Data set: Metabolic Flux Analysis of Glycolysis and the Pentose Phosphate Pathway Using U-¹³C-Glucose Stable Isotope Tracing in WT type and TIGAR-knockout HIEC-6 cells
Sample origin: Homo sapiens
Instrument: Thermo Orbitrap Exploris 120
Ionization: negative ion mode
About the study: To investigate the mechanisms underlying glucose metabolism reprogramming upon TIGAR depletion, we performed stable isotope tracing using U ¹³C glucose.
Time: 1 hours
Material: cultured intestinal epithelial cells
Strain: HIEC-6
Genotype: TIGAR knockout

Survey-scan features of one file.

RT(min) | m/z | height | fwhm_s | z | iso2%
5.17 | 135.895 | 5.7e5 | 5 | 1 | -
5.17 | 190.986 | 2.2e5 | 9 | - | -
5.19 | 192.911 | 8.3e5 | 5 | - | -
5.19 | 191.984 | 5.8e5 | 3 | - | -
5.20 | 177.903 | 2.7e5 | 31 | - | -
5.20 | 465.981 | 2.1e5 | 4 | - | -
5.20 | 346.056 | 5.7e5 | 3 | 1 | -
5.21 | 657.125 | 4.2e5 | 2 | 1 | -
5.21 | 679.107 | 3.7e5 | 2 | 1 | -
5.21 | 161.045 | 3.6e5 | 1 | - | -
5.21 | 154.062 | 2.4e5 | 3 | - | -
5.21 | 466.979 | 2.3e5 | 4 | - | -
5.21 | 385.973 | 1.9e5 | 4 | - | -
5.21 | 406.002 | 1.5e6 | 2 | 1 | 9
5.21 | 272.089 | 1.3e6 | 2 | 1 | -
5.21 | 117.929 | 1.1e6 | 2 | - | -
5.21 | 362.994 | 8.9e5 | 3 | 1 | 6
5.21 | 350.040 | 8.7e5 | 3 | 1 | 5
5.21 | 288.066 | 6.6e5 | 2 | 1 | -
5.21 | 635.142 | 5.1e5 | 2 | 1 | -
5.21 | 383.978 | 4.5e5 | 4 | - | -
5.21 | 432.043 | 4.4e5 | 4 | 1 | -
5.21 | 254.078 | 3.8e5 | 3 | 1 | -
5.21 | 195.051 | 2.4e5 | 3 | - | -
5.21 | 514.046 | 2.3e5 | 4 | 1 | -
5.21 | 307.074 | 2.1e5 | 2 | - | -
5.22 | 361.996 | 1.0e6 | 3 | 1 | 40
5.22 | 325.991 | 9.5e5 | 2 | 1 | 5
5.22 | 316.890 | 2.5e5 | 4 | 1 | -
5.22 | 114.949 | 3.3e5 | 6 | - | -
5.22 | 238.913 | 3.1e5 | 5 | - | -
5.22 | 232.954 | 1.8e5 | 3 | - | -
5.22 | 161.046 | 1.0e6 | 2 | 1 | 14
5.22 | 114.934 | 5.9e5 | 5 | - | -
5.22 | 78.959 | 5.2e5 | 6 | - | -
5.22 | 118.927 | 3.5e5 | 3 | - | -
5.22 | 260.971 | 3.3e5 | 2 | - | -
5.22 | 99.045 | 3.0e5 | 2 | 1 | -
5.23 | 191.984 | 6.2e5 | 1 | - | -
5.23 | 664.118 | 7.2e5 | 3 | 1 | 7
5.24 | 137.892 | 2.1e5 | 21 | - | -
5.24 | 118.927 | 3.9e5 | 2 | - | -
5.24 | 99.926 | 3.4e5 | 7 | - | -
5.24 | 203.023 | 2.8e5 | 4 | - | -
5.25 | 191.984 | 6.2e5 | 1 | - | -
5.25 | 116.972 | 4.1e5 | 2 | - | -
5.26 | 192.911 | 9.2e5 | 4 | - | -
5.27 | 191.984 | 5.7e5 | 2 | - | -
5.27 | 158.939 | 1.8e6 | 2 | - | -
5.27 | 202.026 | 2.8e5 | 23 | - | -
5.29 | 684.084 | 6.3e5 | 2 | 1 | -
5.29 | 644.039 | 3.0e5 | 2 | 1 | -
5.29 | 719.020 | 2.0e5 | 2 | 1 | -
5.29 | 562.036 | 7.0e5 | 2 | 1 | -
5.29 | 744.106 | 3.5e5 | 2 | 1 | -
5.29 | 667.119 | 3.0e5 | 3 | - | -
5.30 | 545.071 | 6.1e5 | 3 | 1 | -
5.31 | 99.926 | 1.0e6 | 1 | - | -
5.31 | 191.984 | 5.2e5 | 2 | - | -
5.31 | 250.031 | 4.3e5 | 2 | - | -
5.31 | 831.138 | 8.2e5 | 2 | 1 | 20
5.31 | 318.077 | 5.2e5 | 5 | - | -
5.31 | 853.119 | 4.9e5 | 2 | 1 | -
5.31 | 403.556 | 2.7e5 | 3 | - | -
5.31 | 809.155 | 2.6e5 | 3 | - | -
5.31 | 418.002 | 2.3e5 | 2 | - | -
5.31 | 331.024 | 2.1e5 | 2 | - | -
5.31 | 866.073 | 2.1e5 | 3 | 1 | -
5.31 | 316.024 | 1.8e5 | 5 | - | -
5.32 | 231.099 | 1.8e6 | 2 | 1 | -
5.32 | 168.028 | 1.7e6 | 1 | 1 | 13
5.32 | 406.002 | 6.8e5 | 3 | - | -
5.32 | 195.051 | 4.9e5 | 4 | - | -
5.32 | 361.052 | 2.8e5 | 3 | - | -
5.32 | 865.075 | 2.0e5 | 2 | - | -
5.32 | 303.083 | 1.9e5 | 2 | - | -
5.32 | 132.923 | 3.9e5 | 3 | - | -
5.32 | 325.991 | 2.9e5 | 3 | - | -
5.32 | 156.960 | 2.8e5 | 3 | - | -
5.32 | 202.981 | 2.5e5 | 3 | - | -
5.32 | 83.931 | 2.1e5 | 1 | - | -
5.32 | 353.021 | 2.1e5 | 3 | - | -
5.32 | 109.934 | 2.0e5 | 3 | - | -
5.32 | 97.931 | 1.9e5 | 3 | - | -
5.32 | 243.976 | 1.7e6 | 3 | - | -
5.32 | 191.020 | 1.6e6 | 2 | - | -
5.32 | 98.939 | 1.6e6 | 3 | - | -
5.32 | 84.939 | 1.4e6 | 2 | - | -
5.32 | 98.025 | 1.2e6 | 3 | - | -
5.32 | 261.987 | 1.1e6 | 3 | - | -
5.32 | 228.961 | 7.4e5 | 2 | - | -
5.32 | 138.949 | 6.0e5 | 3 | - | -
5.32 | 308.099 | 5.5e5 | 2 | - | -
5.32 | 244.974 | 5.0e5 | 3 | - | -
5.32 | 562.018 | 4.9e5 | 2 | - | -
5.32 | 116.921 | 4.7e5 | 3 | - | -
5.32 | 198.958 | 4.2e5 | 3 | - | -
5.32 | 263.982 | 4.2e5 | 3 | - | -
5.32 | 140.981 | 4.1e5 | 3 | - | -
5.32 | 196.895 | 2.9e5 | 3 | - | -
5.32 | 199.987 | 2.5e5 | 3 | - | -
5.32 | 374.005 | 2.4e5 | 3 | - | -
5.32 | 331.055 | 2.4e5 | 3 | - | -
5.32 | 248.978 | 2.3e5 | 2 | - | -
5.32 | 137.986 | 2.2e5 | 3 | - | -
5.32 | 574.971 | 2.1e5 | 2 | - | -
5.32 | 84.045 | 1.9e5 | 2 | - | -
5.32 | 142.944 | 1.8e5 | 2 | - | -
5.33 | 215.961 | 1.9e6 | 3 | 1 | 13
5.33 | 246.971 | 1.8e6 | 3 | - | -
5.33 | 166.960 | 1.7e6 | 3 | 1 | 14
5.33 | 359.045 | 1.7e6 | 3 | 1 | -
5.33 | 185.969 | 1.5e6 | 3 | - | -
5.33 | 262.985 | 1.4e6 | 3 | 1 | 15
5.33 | 150.059 | 1.1e6 | 1 | - | -
5.33 | 102.932 | 9.0e5 | 3 | - | -
5.33 | 104.063 | 7.4e5 | 2 | - | -
5.33 | 163.966 | 7.2e5 | 3 | - | -
5.33 | 540.036 | 6.8e5 | 2 | - | -
5.33 | 151.063 | 4.9e5 | 2 | - | -
5.33 | 209.950 | 4.5e5 | 3 | - | -
5.33 | 121.970 | 3.6e5 | 3 | - | -
5.33 | 228.945 | 3.2e5 | 3 | - | -
5.33 | 188.002 | 2.9e5 | 2 | - | -
5.33 | 744.007 | 2.8e5 | 2 | - | -
5.33 | 85.029 | 2.7e5 | 2 | - | -
5.33 | 543.040 | 2.5e5 | 3 | - | -
5.33 | 199.966 | 2.5e5 | 2 | - | -
5.33 | 105.066 | 2.3e5 | 2 | - | -
5.33 | 302.052 | 2.3e5 | 2 | - | -
5.33 | 542.031 | 2.0e5 | 2 | - | -
5.33 | 112.934 | 1.9e5 | 2 | - | -
5.33 | 203.087 | 1.6e6 | 3 | - | -
5.33 | 371.001 | 1.2e6 | 3 | 1 | 35
5.33 | 201.071 | 1.2e6 | 2 | 1 | 12
5.33 | 371.998 | 1.2e6 | 3 | - | -
5.33 | 132.030 | 1.1e6 | 1 | - | -
5.33 | 86.954 | 9.9e5 | 2 | - | -
5.33 | 541.034 | 7.0e5 | 2 | 1 | -
5.33 | 137.965 | 5.7e5 | 3 | - | -
5.33 | 323.948 | 5.4e5 | 2 | - | -
5.33 | 337.051 | 4.7e5 | 2 | - | -
5.33 | 550.062 | 4.1e5 | 3 | - | -
5.33 | 353.037 | 3.6e5 | 2 | - | -
5.33 | 132.049 | 3.3e5 | 2 | - | -
5.33 | 134.047 | 3.2e5 | 5 | - | -
5.33 | 375.019 | 3.1e5 | 3 | - | -
5.33 | 287.987 | 3.0e5 | 2 | - | -
5.33 | 129.032 | 2.5e5 | 2 | - | -
5.33 | 719.097 | 2.4e5 | 2 | - | -
5.33 | 732.051 | 2.4e5 | 3 | - | -
5.33 | 331.008 | 2.4e5 | 2 | - | -
5.33 | 754.033 | 2.3e5 | 3 | - | -
5.33 | 745.005 | 2.2e5 | 2 | 1 | -
5.33 | 765.988 | 2.2e5 | 2 | - | -
5.33 | 553.987 | 2.1e5 | 2 | - | -
5.33 | 203.056 | 2.0e5 | 2 | - | -
5.33 | 575.969 | 2.0e5 | 3 | - | -
5.33 | 766.987 | 1.9e5 | 1 | - | -
5.33 | 265.148 | 1.9e5 | 3 | - | -
5.33 | 111.950 | 1.8e5 | 2 | - | -
5.33 | 607.117 | 1.8e5 | 2 | - | -
5.34 | 528.080 | 7.4e5 | 2 | 1 | 24
5.34 | 225.981 | 6.6e5 | 3 | - | -
5.34 | 186.978 | 5.8e5 | 3 | - | -
5.34 | 563.015 | 5.7e5 | 3 | 1 | -
5.34 | 168.989 | 5.0e5 | 12 | - | -
5.34 | 114.949 | 4.2e5 | 8 | - | -
5.34 | 200.056 | 4.0e5 | 1 | - | -
5.34 | 103.949 | 3.9e5 | 3 | - | -
5.34 | 133.014 | 3.5e5 | 4 | - | -
5.34 | 167.959 | 3.4e5 | 3 | - | -
5.34 | 187.984 | 3.0e5 | 2 | - | -
5.34 | 442.073 | 2.8e5 | 1 | - | -
5.34 | 129.019 | 2.7e5 | 3 | - | -
5.34 | 113.926 | 2.7e5 | 3 | - | -
5.34 | 506.085 | 2.6e5 | 3 | 1 | -
5.34 | 229.959 | 2.5e5 | 2 | - | -
5.34 | 552.990 | 2.1e5 | 2 | - | -
5.34 | 187.976 | 1.9e5 | 2 | - | -
5.34 | 221.077 | 1.9e5 | 2 | - | -
5.34 | 372.963 | 1.8e6 | 2 | 1 | -
5.34 | 218.067 | 1.3e6 | 2 | 1 | -
5.34 | 111.009 | 9.0e5 | 3 | 1 | -
5.34 | 173.009 | 4.7e5 | 2 | - | -
5.34 | 225.966 | 3.1e5 | 3 | - | -
5.34 | 180.842 | 3.0e5 | 2 | - | -
5.34 | 327.029 | 2.8e5 | 2 | - | -
5.34 | 183.983 | 2.7e5 | 3 | - | -
5.34 | 120.032 | 2.6e5 | 17 | - | -
5.34 | 319.094 | 2.5e5 | 3 | - | -
5.34 | 298.130 | 2.1e5 | 3 | - | -
5.35 | 317.992 | 4.3e5 | 2 | - | -
5.35 | 307.115 | 3.8e5 | 3 | - | -
5.35 | 336.001 | 4.0e5 | 2 | - | -
5.35 | 218.942 | 3.3e5 | 15 | - | -
5.35 | 527.018 | 2.4e5 | 1 | - | -
5.36 | 248.969 | 1.2e6 | 1 | 1 | 11
5.36 | 301.065 | 1.2e6 | 2 | 1 | 17
5.36 | 125.965 | 7.9e5 | 2 | - | -
